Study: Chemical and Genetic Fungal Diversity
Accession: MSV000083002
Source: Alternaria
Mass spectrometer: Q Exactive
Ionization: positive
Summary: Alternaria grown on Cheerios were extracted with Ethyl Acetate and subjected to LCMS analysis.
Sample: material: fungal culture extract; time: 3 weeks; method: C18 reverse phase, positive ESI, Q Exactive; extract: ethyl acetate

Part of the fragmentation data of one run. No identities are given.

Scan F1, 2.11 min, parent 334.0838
• [121.0281,3]
• [121.0646,2]
• [145.9892,2]
• [147.9689,3]
• [158.9734,8]
• [176.9840,4]
• [248.0359,6]
• [249.0386,2]
• [252.0301,8]
• [270.0414,68]
• [271.0454,5]
• [280.0258,6]
• [288.0520,79]
• [289.0564,5]
• [293.0573,100]
• [294.0643,7]
• [311.0678,26]
• [312.0735,2]
• [334.0841,7]

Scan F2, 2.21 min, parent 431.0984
• [56.9650,5]
• [84.9593,10]
• [170.1168,14]
• [182.1174,10]
• [199.0268,5]
• [207.0321,71]
• [214.1065,43]
• [225.0429,100]
• [235.0273,17]
• [253.0373,35]
• [253.1942,4]
• [271.0481,55]
• [271.2053,15]
• [272.0807,23]
• [290.0894,5]
• [339.0894,5]
• [367.0843,4]
• [385.0948,11]
• [412.2826,20]
• [413.0864,11]
• [413.2898,5]
• [431.0964,21]

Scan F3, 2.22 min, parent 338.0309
• [55.9346,3]
• [72.9369,2]
• [90.9475,4]
• [121.0281,19]
• [121.0644,4]
• [133.0645,6]
• [194.9734,4]
• [207.0098,14]
• [223.0046,100]
• [224.0076,6]
• [235.0049,2]
• [248.0359,3]
• [250.9993,20]
• [264.0316,2]
• [269.0100,14]
• [280.0262,3]
• [297.0048,19]

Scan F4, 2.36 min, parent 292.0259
• [81.0334,3]
• [81.0697,4]
• [95.0853,8]
• [113.9634,3]
• [123.0436,3]
• [123.0803,5]
• [193.0492,3]
• [194.9737,4]
• [201.0909,3]
• [203.0701,4]
• [212.9841,4]
• [217.0853,4]
• [223.0046,100]
• [224.0076,7]
• [229.0856,13]
• [239.0701,3]
• [245.0800,8]
• [250.9971,3]
• [257.0801,30]
• [269.0108,3]
• [273.0754,5]
• [275.0903,11]

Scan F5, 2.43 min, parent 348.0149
• [147.0051,6]
• [177.9945,9]
• [196.0046,5]
• [222.9683,4]
• [263.0002,9]
• [264.9793,52]
• [266.9580,48]
• [278.9943,5]
• [282.9914,22]
• [284.9686,100]
• [285.0015,4]
• [287.9974,3]
• [288.9791,6]
• [289.9740,38]
• [302.9788,4]
• [306.9878,20]
• [307.9845,25]
• [324.9997,72]
• [326.0013,7]
• [330.0044,5]
• [331.0001,6]
• [348.0144,10]

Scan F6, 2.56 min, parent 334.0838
• [116.0704,2]
• [121.0643,3]
• [151.0719,3]
• [153.0882,4]
• [158.9735,15]
• [165.0876,2]
• [176.9841,8]
• [181.0834,2]
• [223.0047,3]
• [224.0367,2]
• [252.0315,9]
• [253.0148,3]
• [270.0417,83]
• [271.0218,10]
• [271.0480,3]
• [288.0522,100]
• [289.0611,5]
• [293.0577,88]
• [294.0411,8]
• [294.0647,3]
• [311.0681,21]
• [334.0839,8]

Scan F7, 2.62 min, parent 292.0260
• [70.9578,5]
• [72.9370,3]
• [90.9475,2]
• [130.0648,8]
• [142.9786,6]
• [160.9892,3]
• [168.9942,9]
• [199.0049,3]
• [219.0645,4]
• [229.0851,2]
• [250.9988,4]
• [257.0802,6]
• [267.9895,2]
• [269.0100,100]
• [270.0132,7]
• [275.0901,2]
• [287.0205,35]
• [288.0231,3]
• [292.0259,14]

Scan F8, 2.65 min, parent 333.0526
• [70.9577,3]
• [142.9786,3]
• [168.9942,5]
• [250.9984,5]
• [269.0099,100]
• [270.0135,7]
• [287.0204,28]
• [292.0257,27]
• [293.0282,2]

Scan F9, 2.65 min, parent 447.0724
• [70.9577,4]
• [72.9370,3]
• [142.9786,5]
• [160.9892,2]
• [168.9942,8]
• [199.0046,4]
• [217.0152,3]
• [238.9993,2]
• [250.9986,6]
• [269.0099,100]
• [270.0129,7]
• [287.0204,30]
• [288.0233,2]
• [292.0258,7]
• [377.0670,17]
• [378.0696,2]
• [383.0045,4]
• [387.0514,2]
• [447.0723,66]

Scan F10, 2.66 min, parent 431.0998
• [183.0322,2]
• [201.0428,5]
• [209.0480,4]
• [235.0264,8]
• [253.0376,100]
• [254.0410,7]
• [271.0481,70]
• [272.0516,5]
• [276.0534,8]
• [294.0637,2]
• [431.0999,23]

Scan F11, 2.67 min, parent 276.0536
• [151.0723,14]
• [163.0723,6]
• [165.0879,4]
• [174.0038,19]
• [181.0841,5]
• [186.0578,18]
• [195.0984,5]
• [201.0428,8]
• [201.9986,12]
• [203.0694,4]
• [209.0478,7]
• [211.0272,6]
• [230.0838,15]
• [231.0645,9]
• [235.0264,10]
• [253.0377,100]
• [254.0408,6]
• [257.0803,5]
• [259.0593,11]
• [271.0482,67]
• [272.0516,4]
• [276.0537,11]

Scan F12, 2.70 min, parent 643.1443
• [70.9578,2]
• [134.0721,3]
• [142.9790,3]
• [168.9944,4]
• [207.9806,3]
• [225.9913,4]
• [250.9989,6]
• [263.9707,2]
• [268.0014,6]
• [269.0099,96]
• [270.0133,8]
• [286.0121,5]
• [287.0204,27]
• [292.0259,6]
• [377.0667,18]
• [378.0687,2]
• [387.0506,5]
• [446.0646,17]
• [447.0719,100]
• [448.0748,14]

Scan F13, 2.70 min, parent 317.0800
• [86.0979,3]
• [102.0928,12]
• [123.1183,4]
• [183.0322,2]
• [201.0427,4]
• [209.0476,3]
• [216.1225,3]
• [235.0264,8]
• [253.0376,100]
• [254.0411,6]
• [271.0481,75]
• [272.0523,4]
• [276.0534,11]
• [294.0643,3]

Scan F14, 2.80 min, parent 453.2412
• [151.0722,47]
• [163.0721,6]
• [165.0878,52]
• [195.0984,100]
• [196.1018,4]
• [197.1141,4]
• [227.1244,29]
• [241.1397,2]
• [271.1506,7]
• [289.1614,4]
• [413.2644,2]

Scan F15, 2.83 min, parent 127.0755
• [55.0544,7]
• [57.0700,4]
• [67.0542,16]
• [69.0333,9]
• [69.0698,9]
• [71.0490,5]
• [79.0540,14]
• [81.0333,10]
• [81.0697,100]
• [82.0650,8]
• [82.0728,5]
• [83.0490,7]
• [83.0853,6]
• [85.0283,6]
• [85.0507,8]
• [85.0645,52]
• [86.0962,9]
• [99.0438,4]
• [109.0281,18]
• [109.0645,17]
• [109.1008,5]
• [127.0724,96]

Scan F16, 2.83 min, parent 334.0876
• [116.0704,5]
• [142.0294,33]
• [158.9733,8]
• [176.9837,5]
• [188.0700,10]
• [215.0309,100]
• [216.0345,7]
• [247.0273,14]
• [265.0377,29]
• [269.0100,56]
• [270.0128,16]
• [270.0417,59]
• [283.0481,9]
• [287.0203,19]
• [288.0236,5]
• [288.0519,77]
• [289.0555,5]
• [292.0251,14]
• [293.0294,5]
• [293.0576,67]
• [294.0655,5]
• [311.0680,17]

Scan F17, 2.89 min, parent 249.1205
• [107.0101,22]
• [120.0805,3]
• [124.0730,47]
• [125.0206,5]
• [207.0646,3]
• [208.0938,100]
• [209.0972,5]

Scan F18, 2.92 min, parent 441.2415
• [139.0722,8]
• [141.0880,4]
• [151.0722,21]
• [153.0879,100]
• [154.0931,3]
• [163.0722,4]
• [165.0879,98]
• [166.0921,3]
• [177.0879,7]
• [181.0828,19]
• [183.0985,65]
• [193.0827,4]
• [195.0984,94]
• [196.1017,4]
• [207.0984,4]
• [213.1089,4]
• [215.1248,6]
• [225.1087,4]
• [227.1244,13]
• [239.1242,5]
• [345.1630,25]
• [409.2158,6]

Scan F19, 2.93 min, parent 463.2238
• [205.0803,20]
• [237.1064,12]
• [249.1064,100]
• [250.1091,5]
• [463.2229,17]

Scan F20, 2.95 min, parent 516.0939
• [277.0147,12]
• [293.0097,7]
• [302.9938,22]
• [305.0097,100]
• [306.0130,9]
• [323.0202,41]
• [328.0259,9]
• [330.9888,67]
• [348.9992,26]
• [370.0725,8]
• [371.0197,25]
• [386.0677,8]
• [388.0829,32]
• [396.0520,8]
• [414.0630,32]
• [415.0099,67]
• [416.0126,7]
• [432.0736,92]
• [433.0768,13]
• [450.0828,11]
• [473.0993,10]
• [516.0942,30]

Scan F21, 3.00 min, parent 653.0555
• [189.0907,21]
• [231.0645,20]
• [277.0143,37]
• [289.0146,94]
• [291.0523,21]
• [302.9934,30]
• [305.0095,100]
• [307.0257,40]
• [314.9945,19]
• [323.0204,42]
• [330.9889,70]
• [348.9987,35]
• [367.0085,19]
• [475.0855,20]
• [488.0539,39]
• [503.0787,63]
• [514.0330,31]
• [521.0902,19]
• [529.0535,25]
• [547.0659,52]
• [573.0455,20]
• [653.0571,52]

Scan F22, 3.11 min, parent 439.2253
• [139.0724,6]
• [151.0722,50]
• [153.0879,33]
• [163.0721,52]
• [165.0878,69]
• [177.0878,12]
• [181.0828,13]
• [183.0985,18]
• [192.0327,9]
• [195.0984,100]
• [207.0982,11]
• [209.1138,7]
• [210.0432,9]
• [213.1088,6]
• [225.1088,44]
• [227.1244,17]
• [239.1243,20]
• [257.1349,7]
• [345.1630,20]
• [357.1630,7]
• [389.1895,7]
• [422.1220,6]

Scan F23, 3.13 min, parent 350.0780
• [158.9734,3]
• [211.9633,18]
• [225.0201,4]
• [225.9793,3]
• [226.0143,3]
• [229.9738,5]
• [239.9946,2]
• [240.0310,3]
• [243.9895,3]
• [247.9840,3]
• [250.0150,9]
• [268.0257,100]
• [269.0299,7]
• [286.0362,54]
• [287.0398,4]
• [291.0414,5]
• [304.0466,11]
• [309.0520,60]
• [310.0565,5]
• [327.0625,16]
• [350.0781,7]

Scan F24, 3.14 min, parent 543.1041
• [191.0697,4]
• [211.9634,6]
• [235.0594,9]
• [248.9838,3]
• [250.0149,6]
• [262.9993,5]
• [268.0258,33]
• [276.9786,3]
• [281.0100,3]
• [286.0363,30]
• [304.0473,7]
• [347.0199,18]
• [411.0382,3]
• [425.0543,4]
• [440.0774,100]
• [441.0805,15]
• [458.0879,4]
• [481.1049,6]
• [484.0661,23]
• [485.0696,4]
• [502.0775,18]
• [503.0813,3]

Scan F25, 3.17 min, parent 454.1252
• [120.0441,60]
• [151.0722,6]
• [165.0880,10]
• [192.0327,32]
• [195.0984,15]
• [210.0432,26]
• [234.0421,6]
• [236.0224,15]
• [252.0535,17]
• [254.0330,17]
• [270.0642,100]
• [271.0675,7]
• [288.0747,27]
• [293.0799,8]
• [351.1001,9]
• [369.1109,60]
• [370.1140,9]
• [387.1219,10]
• [413.1006,60]
• [414.1042,10]
• [431.1110,14]
• [454.1232,6]

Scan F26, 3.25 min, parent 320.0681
• [158.9735,9]
• [176.9839,4]
• [188.0314,3]
• [206.0418,8]
• [238.0145,8]
• [256.0258,85]
• [257.0284,6]
• [259.0959,2]
• [273.0745,3]
• [274.0365,94]
• [275.0391,6]
• [279.0417,100]
• [280.0444,8]
• [285.0748,12]
• [297.0522,23]
• [320.0686,6]

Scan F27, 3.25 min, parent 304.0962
• [113.0593,7]
• [197.0480,2]
• [219.0644,3]
• [222.0417,3]
• [240.0532,16]
• [258.0641,100]
• [259.0675,6]
• [260.0892,2]
• [276.0745,25]
• [281.0799,9]
• [287.0541,3]

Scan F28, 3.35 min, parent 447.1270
• [86.0961,2]
• [188.0698,1]
• [215.0580,1]
• [222.0419,1]
• [240.0533,3]
• [258.0642,20]
• [259.0673,4]
• [268.0966,1]
• [276.0746,5]
• [277.0779,1]
• [281.0801,2]
• [297.0763,1]
• [299.0536,1]
• [311.1369,1]
• [327.0848,1]
• [405.1319,11]
• [406.1338,4]
• [423.1462,2]
• [424.1553,1]
• [428.1270,1]
• [433.0777,1]
• [447.1271,100]

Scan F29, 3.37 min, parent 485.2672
• [151.0722,74]
• [153.0878,41]
• [163.0721,71]
• [165.0878,100]
• [167.1034,8]
• [177.0876,24]
• [179.1034,15]
• [181.0827,15]
• [183.0984,46]
• [195.0983,100]
• [197.1139,14]
• [207.0983,29]
• [209.1138,28]
• [225.1087,19]
• [227.1243,37]
• [237.1086,9]
• [239.1243,56]
• [241.1400,9]
• [253.1400,27]
• [357.1629,43]
• [389.1892,32]
• [421.2155,22]

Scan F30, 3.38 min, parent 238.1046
• [163.0727,3]
• [164.1064,3]
• [191.0697,18]
• [192.0731,24]
• [193.0506,4]
• [193.0751,100]
• [194.0778,12]
• [198.1118,6]
• [219.0907,10]
• [238.1039,33]

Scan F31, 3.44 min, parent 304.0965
• [113.0593,57]
• [151.0385,11]
• [215.0704,3]
• [217.0852,19]
• [218.0888,5]
• [222.0418,3]
• [229.0491,12]
• [231.0647,6]
• [233.0806,6]
• [235.0594,5]
• [240.0531,13]
• [243.0645,8]
• [257.0667,3]
• [258.0641,100]
• [259.0669,6]
• [261.0750,37]
• [262.0780,5]
• [263.0694,3]
• [272.0901,3]
• [276.0744,24]
• [281.0800,14]
• [287.0541,17]

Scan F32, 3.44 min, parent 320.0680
• [158.9734,8]
• [163.0724,5]
• [176.9839,4]
• [220.0960,4]
• [225.1086,3]
• [231.0644,2]
• [238.0144,7]
• [243.0645,8]
• [256.0259,70]
• [257.0279,4]
• [261.0751,4]
• [273.0753,5]
• [274.0366,75]
• [275.0389,5]
• [279.0418,100]
• [280.0448,8]
• [297.0523,21]
• [301.0334,60]
• [301.1129,4]
• [302.0367,17]
• [303.0425,2]
• [320.0682,16]

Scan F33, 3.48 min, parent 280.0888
• [161.0955,3]
• [174.0670,2]
• [175.0748,7]
• [185.0591,3]
• [187.0748,9]
• [189.0905,9]
• [199.0748,5]
• [205.0853,2]
• [215.0697,16]
• [216.0731,4]
• [217.0853,100]
• [218.0886,25]
• [219.0645,3]
• [233.0801,22]
• [234.0835,5]
• [235.0960,8]
• [236.0993,2]
• [243.0645,30]
• [244.0678,8]
• [261.0750,74]
• [262.0784,21]
• [280.0888,25]

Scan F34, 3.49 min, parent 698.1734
• [217.0853,3]
• [261.0756,3]
• [345.0161,2]
• [360.0389,3]
• [377.0413,4]
• [378.0497,57]
• [379.0523,6]
• [420.0967,100]
• [421.0996,11]
• [425.0910,4]
• [443.1017,3]
• [453.0856,4]
• [456.0725,2]
• [471.0963,21]
• [472.0984,3]

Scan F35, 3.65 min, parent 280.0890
• [55.0180,36]
• [177.0543,6]
• [177.0904,9]
• [187.0747,7]
• [189.0905,8]
• [191.0697,44]
• [192.0731,9]
• [205.0853,23]
• [207.0646,30]
• [208.0679,6]
• [215.0696,10]
• [217.0853,79]
• [218.0886,19]
• [219.0645,100]
• [220.0678,23]
• [233.0801,40]
• [234.0834,10]
• [243.0644,31]
• [244.0677,8]
• [261.0749,70]
• [262.0783,21]
• [280.0888,7]

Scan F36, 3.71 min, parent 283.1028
• [87.0438,15]
• [163.0498,4]
• [165.0654,7]
• [177.0885,5]
• [178.0853,4]
• [178.1218,4]
• [209.0439,4]
• [219.0648,4]
• [219.1130,5]
• [223.1439,14]
• [236.1379,4]
• [237.0689,4]
• [238.1431,10]
• [241.1541,13]
• [242.0752,6]
• [247.0595,4]
• [255.1698,5]
• [260.0866,100]
• [261.0900,6]
• [265.0992,5]
• [278.0970,8]
• [283.1028,54]

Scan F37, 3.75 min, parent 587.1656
• [125.0682,2]
• [136.0615,7]
• [170.0479,21]
• [171.0557,100]
• [172.0592,2]
• [196.0941,3]
• [267.1311,6]
• [281.0923,8]
• [299.1027,40]
• [301.1183,17]
• [310.0439,3]
• [541.1617,2]
• [569.1616,4]
• [587.1649,31]

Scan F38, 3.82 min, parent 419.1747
• [148.0056,1]
• [151.0386,2]
• [172.0966,1]
• [177.0880,1]
• [247.0602,1]
• [247.1660,2]
• [248.1696,3]
• [273.0746,2]
• [275.0359,1]
• [289.0702,1]
• [303.0313,3]
• [324.1027,1]
• [336.0397,1]
• [345.0157,2]
• [360.0390,1]
• [362.1039,23]
• [363.1110,13]
• [364.1136,1]
• [377.0408,1]
• [378.0494,13]
• [401.1921,1]
• [419.1731,100]

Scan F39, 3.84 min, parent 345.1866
• [86.0962,4]
• [121.0645,3]
• [153.0883,3]
• [163.0722,54]
• [165.0881,3]
• [177.0878,100]
• [178.0918,4]
• [187.1475,2]
• [195.0987,2]
• [198.1120,5]
• [203.1040,2]
• [204.1072,3]
• [207.0984,57]
• [208.1018,3]
• [239.1245,8]
• [253.1404,3]
• [268.1172,4]
• [269.1357,4]
• [283.1505,3]
• [328.1535,7]

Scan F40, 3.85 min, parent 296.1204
• [69.0333,12]
• [189.0904,10]
• [193.0489,35]
• [194.0523,6]
• [203.1059,68]
• [204.1093,16]
• [205.0852,13]
• [213.0903,21]
• [214.0937,5]
• [215.1062,5]
• [217.0851,34]
• [218.0885,8]
• [229.0851,13]
• [231.1008,45]
• [232.1041,12]
• [241.0850,100]
• [242.0883,28]
• [259.0955,100]
• [260.0989,29]
• [277.1059,54]
• [278.1093,16]
• [296.1197,8]

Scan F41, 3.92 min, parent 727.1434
• [215.0696,17]
• [229.0854,17]
• [257.0802,100]
• [258.0838,9]
• [272.0805,9]
• [275.0907,50]
• [287.0695,48]
• [288.0741,8]
• [293.1013,16]
• [315.0644,44]
• [316.0714,38]
• [317.0783,17]
• [343.0405,12]
• [371.0361,36]
• [389.0463,12]
• [399.0310,31]
• [401.0464,13]
• [417.0415,17]
• [433.1629,7]
• [434.1660,9]
• [435.0518,52]
• [436.0548,7]

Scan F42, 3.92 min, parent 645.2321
• [278.9815,2]
• [334.9948,2]
• [336.0028,17]
• [345.0154,7]
• [350.0544,3]
• [374.0547,5]
• [392.0650,100]
• [393.0678,10]
• [448.1274,95]
• [449.1304,12]

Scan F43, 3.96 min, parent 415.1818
• [162.0158,3]
• [163.0234,100]
• [164.0269,4]
• [174.0520,4]
• [203.0911,4]
• [218.0781,13]
• [220.0937,7]
• [234.1093,3]
• [330.1537,6]
• [331.1616,32]
• [332.1643,3]
• [355.1613,3]
• [373.1718,36]
• [374.1747,4]
• [415.1811,28]

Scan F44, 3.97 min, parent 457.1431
• [124.0390,3]
• [138.0910,2]
• [163.0235,14]
• [167.0632,100]
• [168.0668,5]
• [180.1014,5]
• [198.1120,3]
• [260.0386,2]
• [277.0535,2]
• [278.0493,29]
• [279.0511,3]
• [331.1615,3]
• [362.0700,4]
• [373.1716,4]
• [400.0732,2]
• [401.0797,2]
• [415.1318,2]
• [415.1826,6]
• [416.1853,2]
• [439.1331,8]
• [442.0836,3]
• [457.1432,77]

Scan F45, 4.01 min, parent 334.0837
• [158.9734,8]
• [176.9840,3]
• [252.0300,6]
• [270.0415,61]
• [271.0439,4]
• [288.0520,67]
• [289.0546,5]
• [293.0573,100]
• [294.0601,9]
• [311.0678,22]
• [334.0836,11]

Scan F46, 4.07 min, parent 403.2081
• [86.0962,10]
• [149.0593,2]
• [151.0386,4]
• [191.0696,3]
• [200.0911,3]
• [235.0586,2]
• [247.1663,2]
• [261.0764,3]
• [263.1610,81]
• [264.1644,7]
• [289.0711,6]
• [301.0331,4]
• [318.0733,2]
• [319.0436,3]
• [334.0922,6]
• [335.0984,2]
• [358.1272,21]
• [386.1218,6]
• [403.2079,100]

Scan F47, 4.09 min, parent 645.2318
• [278.9813,2]
• [334.9943,2]
• [336.0029,17]
• [345.0155,6]
• [350.0551,3]
• [374.0550,5]
• [392.0652,100]
• [393.0680,10]
• [448.1276,81]
• [449.1306,10]

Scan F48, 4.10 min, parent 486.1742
• [72.0807,5]
• [151.0723,2]
• [198.1119,4]
• [271.0594,61]
• [272.0628,6]
• [297.0746,2]
• [309.0747,4]
• [324.0857,5]
• [352.0804,16]
• [353.0830,2]
• [363.1213,11]
• [364.1240,2]
• [365.1372,5]
• [380.1490,4]
• [390.1320,4]
• [391.1150,3]
• [407.1485,2]
• [408.1429,100]
• [409.1462,15]
• [426.1533,89]
• [427.1564,14]

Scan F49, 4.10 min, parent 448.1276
• [180.1013,5]
• [204.0752,9]
• [220.0937,4]
• [221.0970,3]
• [243.0644,4]
• [257.0439,4]
• [278.9817,4]
• [334.9949,3]
• [336.0029,23]
• [336.0509,5]
• [342.1326,3]
• [345.0157,10]
• [350.0547,5]
• [360.1437,5]
• [374.0552,6]
• [392.0653,100]
• [393.0683,12]
• [407.1254,3]
• [412.1376,6]
• [430.1500,5]
• [431.1242,9]
• [448.1223,51]

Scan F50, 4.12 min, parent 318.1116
• [168.1013,4]
• [185.0706,3]
• [186.0741,5]
• [229.0742,3]
• [236.0576,4]
• [254.0689,13]
• [272.0798,100]
• [273.0831,6]
• [277.0854,3]
• [290.0903,28]
• [295.0956,16]
• [299.0541,5]
• [300.0578,3]

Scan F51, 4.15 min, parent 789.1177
• [153.0265,5]
• [167.0421,7]
• [193.0215,5]
• [297.0393,5]
• [298.0435,9]
• [299.0517,29]
• [310.0429,12]
• [311.0509,6]
• [368.0726,30]
• [369.0775,5]
• [394.0514,5]
• [400.0447,48]
• [401.0476,6]
• [413.0706,6]
• [426.0241,7]
• [456.0771,12]
• [469.0838,100]
• [470.0872,16]
• [501.0559,44]
• [502.0612,14]
• [503.0711,13]
• [789.1166,44]

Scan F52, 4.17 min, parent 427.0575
• [168.1014,4]
• [243.0644,5]
• [245.0802,5]
• [259.0594,22]
• [260.0631,4]
• [271.0593,6]
• [272.0661,4]
• [317.0096,32]
• [318.0130,4]
• [326.9924,7]
• [335.0201,11]
• [345.0042,100]
• [346.0072,14]
• [348.9994,7]
• [358.9839,11]
• [363.0149,83]
• [364.0179,11]
• [368.0201,55]
• [369.0232,8]
• [386.0306,23]
• [393.0623,5]
• [409.0464,6]

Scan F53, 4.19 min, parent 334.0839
• [158.9735,9]
• [176.9840,4]
• [252.0302,7]
• [270.0416,66]
• [271.0439,5]
• [272.0670,2]
• [272.0914,21]
• [273.0755,3]
• [274.0786,2]
• [288.0520,68]
• [289.0540,6]
• [293.0574,100]
• [294.0602,10]
• [311.0679,21]
• [312.0706,2]
• [317.0796,7]
• [334.0829,16]

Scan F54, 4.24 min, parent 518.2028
• [86.0961,3]
• [139.0725,3]
• [151.0724,3]
• [153.0897,2]
• [198.1120,23]
• [215.0698,3]
• [217.0853,5]
• [233.0800,3]
• [235.0958,4]
• [243.0644,100]
• [244.0680,8]
• [261.0751,13]
• [289.0699,5]
• [290.0739,3]
• [303.0844,6]

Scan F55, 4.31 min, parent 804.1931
• [198.1119,6]
• [271.0594,3]
• [275.0339,3]
• [287.0543,5]
• [288.0618,16]
• [289.0696,100]
• [290.0731,10]
• [291.0314,3]
• [301.0151,2]
• [303.0306,11]
• [319.0259,21]
• [320.0305,3]
• [321.0414,12]

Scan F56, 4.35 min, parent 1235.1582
• [265.0463,4]
• [293.0412,6]
• [294.0486,2]
• [297.0176,7]
• [298.0245,2]
• [309.0361,28]
• [310.0437,100]
• [311.0509,34]
• [313.0130,10]
• [315.0309,2]
• [322.9967,2]
• [328.0538,2]
• [333.0413,2]
• [337.0127,5]
• [341.0078,7]
• [343.0230,2]
• [351.0695,3]
• [355.0234,14]
• [611.0591,6]
• [629.0698,59]
• [630.0728,8]

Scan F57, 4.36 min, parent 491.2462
• [71.0490,3]
• [86.0961,2]
• [97.0645,3]
• [144.0803,4]
• [156.9951,2]
• [203.1187,3]
• [253.1946,3]
• [271.0585,3]
• [272.0668,7]
• [273.0749,21]
• [274.0782,3]
• [275.0358,2]
• [303.0309,3]
• [378.1622,84]
• [379.1656,9]
• [392.1774,2]
• [393.0674,7]
• [394.0698,11]
• [449.1329,3]
• [450.1349,12]
• [473.0830,2]
• [491.2460,100]

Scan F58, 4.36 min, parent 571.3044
• [86.0961,4]
• [151.0722,5]
• [163.0722,19]
• [165.0878,23]
• [177.0878,89]
• [178.0917,3]
• [195.0984,33]
• [207.0983,100]
• [208.1014,5]
• [225.1091,13]
• [239.1243,14]
• [253.1397,8]
• [269.1350,10]
• [273.0747,8]
• [277.0886,3]
• [283.1505,56]
• [284.1534,5]
• [301.1609,19]
• [315.1773,4]
• [365.0572,3]
• [477.2404,2]
• [571.3092,11]

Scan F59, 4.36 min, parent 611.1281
• [259.0408,10]
• [270.0759,17]
• [273.0749,18]
• [282.0753,8]
• [289.0691,15]
• [290.0723,13]
• [291.0751,8]
• [303.0307,12]
• [370.0368,13]
• [381.0531,8]
• [413.2201,9]
• [427.0578,38]
• [441.1194,38]
• [445.0683,100]
• [446.0681,10]
• [472.0831,26]
• [473.0896,12]
• [474.0990,26]
• [490.0940,8]
• [491.1008,9]
• [575.1098,8]
• [593.1201,12]

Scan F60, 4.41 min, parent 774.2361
• [175.0748,50]
• [191.0697,50]
• [195.0283,16]
• [198.1120,51]
• [203.0697,82]
• [204.0737,7]
• [219.0645,100]
• [229.0490,7]
• [230.0565,8]
• [247.0593,95]
• [248.0630,9]
• [286.0822,7]
• [311.0540,15]
• [313.0697,52]
• [347.0901,21]
• [365.1004,19]
• [419.1742,21]
• [497.1227,8]
• [513.1170,10]
• [523.1000,9]
• [541.1117,26]
• [559.1215,32]
